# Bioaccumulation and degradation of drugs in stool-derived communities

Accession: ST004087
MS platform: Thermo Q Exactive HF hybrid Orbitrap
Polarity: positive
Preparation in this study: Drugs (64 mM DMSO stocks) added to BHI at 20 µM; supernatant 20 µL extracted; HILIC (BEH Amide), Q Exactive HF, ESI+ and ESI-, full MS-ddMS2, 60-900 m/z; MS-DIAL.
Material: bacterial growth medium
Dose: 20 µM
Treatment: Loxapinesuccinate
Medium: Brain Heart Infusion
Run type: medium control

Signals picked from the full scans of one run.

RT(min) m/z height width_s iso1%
2.93 143.1054 3.4e6 2 -
2.93 136.5896 2.3e6 2 -
2.93 285.2034 2.2e6 2 -
2.93 313.1748 1.2e6 2 -
2.93 436.2406 8.1e5 2 -
2.93 435.1724 7.3e5 2 -
2.93 389.1667 6.5e5 3 -
2.93 277.6561 6.2e5 2 -
2.93 481.1597 5.7e5 2 -
2.93 322.1797 5.4e5 3 -
2.93 342.1778 4.9e5 5 -
2.93 435.2403 4.5e5 2 -
2.93 476.2718 4.5e5 6 -
2.93 395.2038 3.8e5 3 -
2.93 234.1084 3.4e6 4 -
2.93 364.0654 3.3e6 2 -
2.93 476.1990 3.3e6 2 21
2.93 157.0744 3.2e6 2 -
2.93 361.2196 1.3e6 2 -
2.93 361.2080 1.2e6 4 -
2.93 589.3096 1.1e6 3 75
2.93 95.0607 1.1e6 2 -
2.93 83.0608 1.0e6 2 -
2.93 404.2503 9.7e5 4 -
2.93 251.1918 8.9e5 2 -
2.93 152.0567 7.7e5 2 -
2.93 93.0451 7.7e5 2 -
2.93 400.7184 6.5e5 2 -
2.93 376.2272 5.1e5 6 -
2.93 440.2381 4.8e5 2 -
2.93 446.7351 4.7e5 2 -
2.93 432.2580 4.3e5 4 -
2.94 272.1718 4.4e6 4 10
2.94 446.2607 3.2e6 2 20
2.94 257.1972 2.0e6 2 -
2.94 260.1969 1.9e6 2 -
2.94 260.1719 1.1e6 2 -
2.94 221.0768 1.1e6 2 -
2.94 261.1193 1.1e6 2 -
2.94 414.2461 8.9e5 4 -
2.94 408.2341 6.9e5 6 -
2.94 290.2075 6.9e5 4 -
2.94 533.2933 6.8e5 2 -
2.94 265.2389 6.7e5 3 -
2.94 82.0533 5.3e5 2 -
2.94 111.0555 4.7e5 2 -
2.95 158.0924 3.8e6 2 -
2.95 336.1402 2.0e6 2 -
2.95 675.2833 2.0e6 2 -
2.95 675.3305 1.7e6 2 -
2.95 400.2306 1.4e6 3 -
2.95 252.1344 1.3e6 2 -
2.95 181.1566 1.1e6 2 -
2.95 193.0819 1.0e6 2 -
2.95 112.0872 9.4e5 2 -
2.95 175.7696 9.2e5 2 -
2.95 315.7128 8.7e5 3 -
2.95 174.4719 8.4e5 2 -
2.95 695.6731 6.9e5 2 146
2.95 388.2306 6.5e5 6 -
2.95 272.1899 6.3e5 2 -
2.95 457.2772 2.8e6 2 18
2.95 315.2029 1.5e6 3 -
2.95 582.3018 1.4e6 2 68
2.95 174.1350 1.1e6 2 -
2.95 241.1296 8.5e5 2 -
2.95 574.8065 8.1e5 2 -
2.95 258.1871 7.6e5 4 -
2.95 275.1790 7.2e5 3 -
2.95 734.8715 7.0e5 2 91
2.95 292.1140 4.3e5 3 -
2.95 398.2405 3.9e5 4 -
2.96 263.0875 2.8e6 2 -
2.96 372.2242 2.7e6 2 -
2.96 138.1366 2.5e6 2 -
2.96 438.7358 1.2e6 3 -
2.96 322.7083 1.1e6 3 -
2.96 92.1314 9.9e5 2 -
2.96 390.2347 7.8e5 3 -
2.96 371.6632 6.8e5 2 -
2.96 146.1290 6.5e5 2 -
2.96 131.1292 4.0e5 2 -
2.96 239.6481 4.0e5 4 -
2.96 261.6612 3.8e5 3 -
2.97 293.2184 3.8e6 2 -
2.97 396.2369 3.1e6 2 60
2.97 360.2243 2.0e6 4 -
2.97 577.2468 1.8e6 2 -
2.97 101.1077 1.5e6 2 -
2.97 112.0759 1.1e6 2 -
2.97 131.0835 1.0e6 2 -
2.97 147.6139 8.0e5 2 -
2.97 207.6267 7.2e5 4 -
2.97 146.6143 7.1e5 2 -
2.97 611.3041 6.6e5 2 116
2.97 335.1563 6.6e5 3 -
2.97 517.2742 6.6e5 4 -
2.97 609.3003 4.6e5 2 -
2.97 430.2414 3.9e6 2 22
2.97 257.2338 3.6e6 2 -
